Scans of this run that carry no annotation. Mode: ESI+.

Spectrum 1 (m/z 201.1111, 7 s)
* 101.1293 / 5
* 111.0419 / 27
* 129.0206 / 94
* 147.0287 / 8
* 168.9776 / 20
* 173.0167 / 5
* 183.0749 / 100

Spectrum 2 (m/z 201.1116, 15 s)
* 111.0962 / 27
* 129.0578 / 100
* 147.0572 / 6
* 169.0172 / 16
* 183.1083 / 95

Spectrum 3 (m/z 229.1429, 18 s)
* 83.1063 / 6
* 111.1064 / 7
* 129.1024 / 38
* 147.0713 / 47
* 193.1864 / 13
* 211.1422 / 100

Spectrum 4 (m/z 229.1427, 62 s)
* 111.0823 / 6
* 129.1018 / 35
* 147.0632 / 43
* 193.1384 / 11
* 211.1497 / 100

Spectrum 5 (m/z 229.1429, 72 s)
* 111.0855 / 7
* 129.1015 / 38
* 141.1398 / 4
* 147.0841 / 43
* 193.1239 / 14
* 211.1627 / 100

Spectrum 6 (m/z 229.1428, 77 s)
* 83.1089 / 5
* 129.1037 / 38
* 141.0916 / 4
* 147.0742 / 45
* 193.1004 / 12
* 211.1399 / 100

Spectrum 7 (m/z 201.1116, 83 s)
* 111.1180 / 30
* 129.0891 / 99
* 147.1068 / 8
* 169.0014 / 15
* 183.1007 / 100

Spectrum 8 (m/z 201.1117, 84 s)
* 101.0916 / 5
* 111.1000 / 29
* 129.0721 / 98
* 147.0475 / 9
* 168.9861 / 16
* 183.0923 / 100

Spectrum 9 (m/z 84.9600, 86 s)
* 55.0570 / 20
* 57.1540 / 100
* 67.1466 / 68
* 71.0751 / 15

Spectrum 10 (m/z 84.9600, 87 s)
* 57.0549 / 100
* 59.0888 / 10
* 67.1304 / 17
* 70.8641 / 7
* 75.9773 / 6

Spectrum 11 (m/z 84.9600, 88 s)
* 55.0967 / 7
* 57.2161 / 100
* 59.0836 / 5
* 67.1346 / 30
* 73.3430 / 18

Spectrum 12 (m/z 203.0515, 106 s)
* 81.0975 / 6
* 83.0877 / 19
* 113.1433 / 4
* 143.1308 / 100
* 185.1786 / 12

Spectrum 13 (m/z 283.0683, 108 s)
* 140.9621 / 5
* 152.9505 / 43
* 214.8194 / 16
* 217.1470 / 16
* 219.0893 / 15
* 223.0287 / 7
* 224.9220 / 10
* 239.0826 / 100
* 240.0394 / 8
* 244.9888 / 7
* 247.0275 / 6

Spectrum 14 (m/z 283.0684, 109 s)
* 152.9801 / 38
* 157.2024 / 4
* 214.7935 / 10
* 217.0686 / 13
* 219.1412 / 12
* 223.0189 / 6
* 224.9241 / 7
* 239.0912 / 100
* 240.0327 / 5
* 244.8828 / 4
* 247.0271 / 6

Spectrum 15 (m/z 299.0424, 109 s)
* 112.9695 / 10
* 114.9648 / 9
* 145.0171 / 4
* 177.0766 / 9
* 180.9509 / 44
* 182.9001 / 7
* 216.8438 / 7
* 230.8812 / 100
* 235.0536 / 5
* 238.9673 / 47
* 240.9914 / 24
* 252.8627 / 8
* 260.9396 / 15
* 262.9976 / 35

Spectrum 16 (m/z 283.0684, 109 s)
* 141.0487 / 7
* 152.9513 / 39
* 157.1138 / 4
* 214.8398 / 10
* 217.0708 / 23
* 219.1395 / 11
* 222.7523 / 6
* 224.9503 / 6
* 239.0550 / 100
* 240.0678 / 7
* 247.0360 / 7

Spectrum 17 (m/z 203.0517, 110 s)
* 83.0596 / 10
* 113.2191 / 14
* 143.0459 / 100
* 185.1353 / 17

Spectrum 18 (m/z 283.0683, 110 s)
* 140.9502 / 5
* 153.0378 / 35
* 214.8938 / 10
* 217.1567 / 21
* 219.2512 / 13
* 222.8981 / 7
* 224.9571 / 9
* 239.1408 / 100
* 245.0081 / 4
* 247.1151 / 8
* 265.0216 / 6

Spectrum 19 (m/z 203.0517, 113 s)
* 83.1175 / 8
* 143.1176 / 100
* 175.2252 / 11
* 185.1542 / 56

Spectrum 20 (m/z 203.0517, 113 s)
* 83.0931 / 12
* 143.0131 / 100
* 159.1683 / 5
* 175.1227 / 9
* 185.0495 / 53

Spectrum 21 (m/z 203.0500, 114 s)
* 113.1555 / 14
* 143.1311 / 100
* 185.1131 / 33

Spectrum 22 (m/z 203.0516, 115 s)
* 113.1469 / 17
* 120.0823 / 4
* 130.1551 / 5
* 143.0873 / 100
* 157.1111 / 5
* 158.1772 / 40
* 185.1196 / 50

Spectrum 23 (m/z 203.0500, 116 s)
* 116.0879 / 66
* 143.0480 / 19
* 158.1177 / 100
* 159.0990 / 7
* 172.1161 / 51
* 175.0461 / 4
* 185.1214 / 21

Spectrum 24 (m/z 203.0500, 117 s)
* 88.0961 / 28
* 115.1051 / 19
* 116.1069 / 46
* 133.0743 / 34
* 143.1758 / 7
* 158.1317 / 62
* 172.2061 / 100
* 185.2035 / 14
* 186.0738 / 6

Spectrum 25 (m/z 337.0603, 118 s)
* 132.0636 / 7
* 138.1087 / 8
* 146.0782 / 5
* 175.1025 / 23
* 178.0750 / 4
* 203.1289 / 100
* 204.0479 / 76
* 217.1064 / 63
* 221.1162 / 12
* 233.1199 / 19
* 247.1118 / 92
* 275.1709 / 7
* 279.1727 / 62
* 291.0973 / 13
* 293.1683 / 12

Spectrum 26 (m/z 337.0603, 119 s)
* 132.0755 / 7
* 138.1150 / 7
* 146.0558 / 4
* 175.0895 / 23
* 178.0582 / 5
* 203.0892 / 100
* 204.0260 / 72
* 217.0971 / 66
* 221.1031 / 13
* 233.1148 / 20
* 247.1284 / 96
* 275.1090 / 7
* 279.1496 / 69
* 291.1188 / 16
* 293.1770 / 12

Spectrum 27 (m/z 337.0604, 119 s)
* 132.0529 / 9
* 138.0870 / 7
* 146.0325 / 5
* 175.0721 / 25
* 178.0194 / 4
* 203.0529 / 100
* 204.0116 / 78
* 217.0690 / 68
* 221.0804 / 12
* 233.0519 / 18
* 247.1288 / 94
* 275.1095 / 5
* 279.1069 / 68
* 291.0780 / 15
* 293.1508 / 13

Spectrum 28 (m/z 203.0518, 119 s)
* 70.0293 / 5
* 100.1226 / 40
* 112.9313 / 7
* 126.1239 / 10
* 143.0998 / 48
* 158.1505 / 63
* 172.0865 / 100
* 175.1396 / 7
* 185.1393 / 56
* 186.1743 / 6

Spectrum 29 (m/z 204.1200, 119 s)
* 60.0551 / 13
* 85.0242 / 100
* 144.0787 / 5
* 144.9973 / 85

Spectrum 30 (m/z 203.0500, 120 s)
* 115.1390 / 10
* 116.1557 / 57
* 126.1528 / 14
* 133.1719 / 9
* 143.0507 / 100
* 158.1301 / 79
* 159.1510 / 4
* 172.1085 / 84
* 175.0766 / 10
* 185.1088 / 65
* 186.2021 / 10

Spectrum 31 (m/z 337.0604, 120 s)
* 132.0444 / 8
* 138.0920 / 8
* 146.0553 / 5
* 160.0863 / 5
* 175.0682 / 21
* 178.0593 / 4
* 203.0867 / 100
* 204.0270 / 74
* 217.0682 / 64
* 221.0797 / 13
* 233.0934 / 21
* 247.1171 / 91
* 248.1270 / 5
* 275.1723 / 7
* 279.1394 / 64
* 291.1101 / 15
* 293.1628 / 13

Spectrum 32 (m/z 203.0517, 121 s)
* 80.9980 / 4
* 113.1252 / 15
* 115.0774 / 7
* 133.0867 / 37
* 143.0169 / 51
* 158.1651 / 61
* 159.0871 / 13
* 166.9936 / 4
* 172.1412 / 71
* 175.0827 / 6
* 185.0314 / 100
* 186.0684 / 17

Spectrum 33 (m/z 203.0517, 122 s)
* 83.0519 / 8
* 116.1496 / 41
* 133.0920 / 25
* 143.0500 / 100
* 158.1872 / 67
* 172.1272 / 71
* 185.1115 / 54

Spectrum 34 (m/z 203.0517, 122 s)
* 70.9515 / 7
* 113.0034 / 18
* 116.1037 / 80
* 125.9589 / 14
* 127.0783 / 5
* 130.1277 / 8
* 133.0541 / 43
* 143.1554 / 71
* 158.1845 / 53
* 159.0348 / 7
* 160.0219 / 5
* 167.1253 / 5
* 175.0991 / 21
* 185.1344 / 100
* 186.2209 / 7

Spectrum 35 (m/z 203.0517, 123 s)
* 113.1301 / 15
* 115.0692 / 34
* 116.0414 / 38
* 126.0537 / 6
* 141.0840 / 5
* 159.1404 / 11
* 173.1100 / 13
* 175.1246 / 16
* 185.1270 / 100

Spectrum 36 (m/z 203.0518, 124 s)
* 83.1053 / 21
* 100.1170 / 22
* 115.1349 / 23
* 116.0836 / 57
* 125.1515 / 11
* 133.0944 / 22
* 143.0797 / 100
* 158.1475 / 34
* 172.1200 / 96
* 175.0713 / 17
* 185.0985 / 74

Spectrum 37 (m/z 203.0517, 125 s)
* 97.0188 / 9
* 100.1175 / 28
* 113.0302 / 18
* 116.1456 / 40
* 128.0413 / 4
* 132.0521 / 8
* 143.0464 / 99
* 157.0969 / 5
* 171.0613 / 10
* 172.0268 / 55
* 185.1698 / 100

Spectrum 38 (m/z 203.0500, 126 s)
* 116.0928 / 11
* 125.1501 / 8
* 126.0697 / 8
* 133.1331 / 60
* 143.0503 / 78
* 143.9922 / 5
* 158.1716 / 50
* 169.0118 / 4
* 171.1724 / 6
* 172.1767 / 59
* 175.0788 / 12
* 185.0732 / 100
* 186.0622 / 7

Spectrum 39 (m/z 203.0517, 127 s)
* 83.1008 / 13
* 87.0677 / 10
* 100.1196 / 30
* 116.1013 / 82
* 119.1264 / 6
* 126.1175 / 16
* 133.1252 / 33
* 140.0795 / 7
* 143.0728 / 100
* 144.0000 / 6
* 158.1757 / 70
* 159.1925 / 9
* 171.1655 / 4
* 172.1330 / 95
* 175.1209 / 16
* 185.1522 / 83
* 186.1702 / 7

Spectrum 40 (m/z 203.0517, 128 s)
* 82.8783 / 7
* 100.1333 / 16
* 113.0843 / 12
* 116.1522 / 42
* 120.1252 / 5
* 125.1391 / 25
* 133.1736 / 38
* 143.0942 / 100
* 172.1965 / 86
* 175.1251 / 11
* 185.1720 / 74
* 186.0776 / 16

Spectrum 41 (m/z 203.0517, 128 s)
* 88.1193 / 12
* 113.0783 / 4
* 115.1221 / 14
* 133.1311 / 14
* 143.0638 / 34
* 157.1769 / 12
* 158.1356 / 56
* 170.9619 / 7
* 172.1967 / 62
* 173.1860 / 17
* 185.0557 / 100
* 185.8338 / 4
* 188.0766 / 5

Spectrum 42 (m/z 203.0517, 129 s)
* 82.9789 / 5
* 100.1302 / 19
* 112.0181 / 9
* 113.1366 / 14
* 115.1562 / 20
* 125.0514 / 5
* 126.1481 / 6
* 130.1147 / 6
* 132.1366 / 7
* 143.1057 / 88
* 157.0760 / 8
* 158.1270 / 68
* 159.1291 / 16
* 160.1905 / 7
* 161.0641 / 5
* 171.0660 / 4
* 172.1649 / 100
* 175.0690 / 6
* 185.0167 / 97
* 186.1625 / 9

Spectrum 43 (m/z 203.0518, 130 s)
* 81.0359 / 5
* 88.1024 / 33
* 100.0982 / 61
* 112.9535 / 7
* 133.1781 / 49
* 140.9816 / 4
* 143.1412 / 53
* 147.1830 / 5
* 158.0600 / 100
* 159.0691 / 7
* 172.1485 / 95
* 175.1021 / 10
* 183.1956 / 5
* 185.1091 / 99
* 186.0904 / 11

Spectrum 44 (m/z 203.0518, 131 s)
* 70.0320 / 12
* 83.1136 / 6
* 86.0284 / 7
* 113.0808 / 22
* 116.1474 / 69
* 143.1367 / 88
* 146.0520 / 11
* 160.1554 / 5
* 171.0542 / 15
* 172.2196 / 100
* 173.1086 / 6
* 175.1781 / 11
* 185.0824 / 83
* 188.1579 / 4

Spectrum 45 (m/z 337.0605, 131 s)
* 132.0490 / 8
* 138.0919 / 7
* 146.0421 / 4
* 175.0768 / 24
* 178.0182 / 4
* 203.0887 / 100
* 204.0218 / 72
* 217.0992 / 62
* 221.0863 / 12
* 233.0746 / 19
* 247.1191 / 88
* 275.1280 / 7
* 279.1132 / 59
* 291.1324 / 11
* 293.1348 / 11

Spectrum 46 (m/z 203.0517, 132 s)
* 70.0009 / 8
* 83.0157 / 7
* 88.0464 / 41
* 100.1277 / 62
* 115.1154 / 35
* 125.1554 / 23
* 133.1325 / 34
* 143.0461 / 59
* 143.9946 / 7
* 149.9859 / 5
* 157.0219 / 9
* 158.2057 / 54
* 159.1620 / 18
* 160.0787 / 26
* 161.2061 / 9
* 167.0272 / 4
* 172.1165 / 88
* 175.0843 / 5
* 185.1203 / 100

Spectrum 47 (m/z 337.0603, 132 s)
* 132.0841 / 7
* 138.1276 / 7
* 146.0945 / 4
* 175.1187 / 22
* 178.0844 / 4
* 203.1502 / 100
* 204.0690 / 70
* 217.1094 / 61
* 221.1287 / 12
* 233.1138 / 21
* 247.1613 / 89
* 275.1656 / 7
* 279.1753 / 65
* 291.1460 / 10
* 293.1934 / 11

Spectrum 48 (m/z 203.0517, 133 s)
* 82.9955 / 8
* 100.0940 / 33
* 113.1189 / 13
* 115.1056 / 24
* 130.0654 / 4
* 142.9913 / 69
* 146.0456 / 17
* 158.1326 / 81
* 159.1407 / 16
* 167.1488 / 4
* 172.1940 / 100
* 185.1888 / 81
* 186.1852 / 6
* 188.0590 / 9

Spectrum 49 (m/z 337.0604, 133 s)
* 132.0405 / 8
* 138.0870 / 7
* 146.1201 / 5
* 175.0750 / 24
* 203.1190 / 100
* 204.0355 / 70
* 217.1043 / 64
* 221.1118 / 12
* 233.1172 / 18
* 247.1395 / 88
* 275.1400 / 6
* 279.1326 / 62
* 291.1198 / 10
* 293.1698 / 11

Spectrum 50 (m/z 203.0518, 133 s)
* 83.0947 / 4
* 88.1171 / 64
* 113.0448 / 8
* 114.1042 / 4
* 116.1286 / 40
* 125.1581 / 35
* 130.1358 / 4
* 143.1509 / 91
* 146.0066 / 6
* 158.1342 / 99
* 159.1466 / 12
* 160.2100 / 7
* 172.1613 / 100
* 175.1331 / 15
* 185.1282 / 92

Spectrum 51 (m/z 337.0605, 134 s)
* 132.0965 / 7
* 138.1031 / 8
* 146.0645 / 5
* 175.1053 / 24
* 178.0668 / 4
* 203.1353 / 100
* 204.0436 / 73
* 217.0962 / 66
* 221.1086 / 11
* 233.1199 / 22
* 247.1388 / 86
* 275.1054 / 5
* 279.1496 / 63
* 291.1731 / 12
* 293.1454 / 11

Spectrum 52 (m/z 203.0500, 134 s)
* 112.1082 / 5
* 115.1521 / 13
* 128.1627 / 8
* 129.1413 / 20
* 131.0764 / 8
* 132.1602 / 9
* 133.1770 / 36
* 137.9668 / 5
* 143.1548 / 90
* 147.1201 / 5
* 158.1804 / 71
* 159.0454 / 30
* 172.1408 / 95
* 175.0970 / 43
* 185.1567 / 100
* 186.1886 / 28

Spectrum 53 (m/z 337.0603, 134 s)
* 132.0804 / 8
* 138.0900 / 6
* 146.1525 / 4
* 175.0877 / 23
* 203.0989 / 100
* 204.0362 / 70
* 217.1133 / 69
* 221.1299 / 12
* 233.0955 / 19
* 247.1181 / 91
* 275.1447 / 7
* 279.1741 / 58
* 291.1197 / 9
* 293.1531 / 12

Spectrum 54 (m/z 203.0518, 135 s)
* 70.0997 / 12
* 95.0094 / 6
* 115.0805 / 22
* 118.1566 / 5
* 126.0581 / 33
* 129.0664 / 10
* 143.0695 / 53
* 145.9952 / 6
* 147.1215 / 6
* 150.1021 / 7
* 158.1281 / 85
* 159.0009 / 20
* 160.1797 / 22
* 171.1462 / 5
* 172.1321 / 100
* 175.1258 / 22
* 185.2287 / 81
* 186.1665 / 27

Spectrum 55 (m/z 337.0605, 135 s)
* 132.0703 / 7
* 138.0862 / 7
* 146.0479 / 5
* 175.0795 / 23
* 178.0013 / 5
* 203.0818 / 100
* 204.0289 / 70
* 217.0796 / 65
* 221.0810 / 13
* 233.0873 / 19
* 247.0825 / 88
* 275.1300 / 6
* 279.1213 / 60
* 291.1365 / 11
* 293.1248 / 11

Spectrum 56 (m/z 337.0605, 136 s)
* 132.0609 / 9
* 138.0943 / 7
* 146.0631 / 4
* 175.0669 / 24
* 178.0521 / 4
* 203.0911 / 100
* 204.0331 / 75
* 217.1174 / 68
* 221.0900 / 13
* 233.1122 / 20
* 247.1373 / 95
* 275.1227 / 7
* 279.1419 / 64
* 291.1194 / 10
* 293.1382 / 12

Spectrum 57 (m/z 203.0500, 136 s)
* 86.1226 / 4
* 100.1266 / 50
* 113.1513 / 5
* 115.1415 / 23
* 116.1097 / 81
* 126.1288 / 25
* 131.1273 / 7
* 143.1049 / 32
* 158.1245 / 100
* 159.1218 / 9
* 160.0239 / 19
* 172.1747 / 60
* 175.0630 / 8
* 185.0630 / 69
* 186.0645 / 19
* 188.1818 / 10

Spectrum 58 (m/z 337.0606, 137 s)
* 132.0621 / 9
* 138.1155 / 7
* 146.0614 / 4
* 175.0767 / 24
* 178.0467 / 4
* 203.0971 / 100
* 204.0470 / 71
* 217.0870 / 65
* 221.0849 / 12
* 233.0930 / 22
* 247.1325 / 93
* 275.1436 / 6
* 279.1235 / 62
* 291.1404 / 11
* 293.1381 / 13

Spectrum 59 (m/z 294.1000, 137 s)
* 132.0956 / 18
* 133.1201 / 8
* 160.1036 / 100
* 161.0569 / 65
* 247.1275 / 6
* 248.1140 / 8

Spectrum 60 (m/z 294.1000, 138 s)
* 132.1099 / 18
* 133.1375 / 7
* 160.0876 / 100
* 161.0933 / 56
* 247.1589 / 8
* 248.1814 / 9

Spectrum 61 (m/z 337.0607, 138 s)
* 132.0344 / 7
* 138.0756 / 7
* 146.0392 / 4
* 175.0511 / 22
* 203.0860 / 100
* 203.9927 / 68
* 217.0750 / 63
* 221.0877 / 11
* 233.0765 / 20
* 247.1111 / 90
* 275.1229 / 6
* 279.0993 / 62
* 291.1115 / 10
* 293.1038 / 12

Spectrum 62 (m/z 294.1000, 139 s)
* 132.0732 / 19
* 133.0732 / 9
* 160.0683 / 100
* 161.0455 / 64
* 247.1383 / 8
* 248.1169 / 10

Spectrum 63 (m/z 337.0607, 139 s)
* 132.0702 / 9
* 138.0845 / 6
* 175.0832 / 23
* 203.1130 / 100
* 204.0263 / 69
* 217.0826 / 62
* 221.0752 / 11
* 233.0914 / 19
* 247.1248 / 83
* 275.1390 / 7
* 279.1457 / 61
* 291.1240 / 11
* 293.1726 / 12

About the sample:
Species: Homo sapiens
Instrument: LTQ Orbitrap Velos (Thermo Scientific)
Study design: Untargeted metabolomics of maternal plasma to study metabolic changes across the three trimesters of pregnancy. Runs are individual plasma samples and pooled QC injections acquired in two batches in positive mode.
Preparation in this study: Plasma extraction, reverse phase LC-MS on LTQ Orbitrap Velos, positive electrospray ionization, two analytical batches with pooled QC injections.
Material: maternal plasma
Dataset: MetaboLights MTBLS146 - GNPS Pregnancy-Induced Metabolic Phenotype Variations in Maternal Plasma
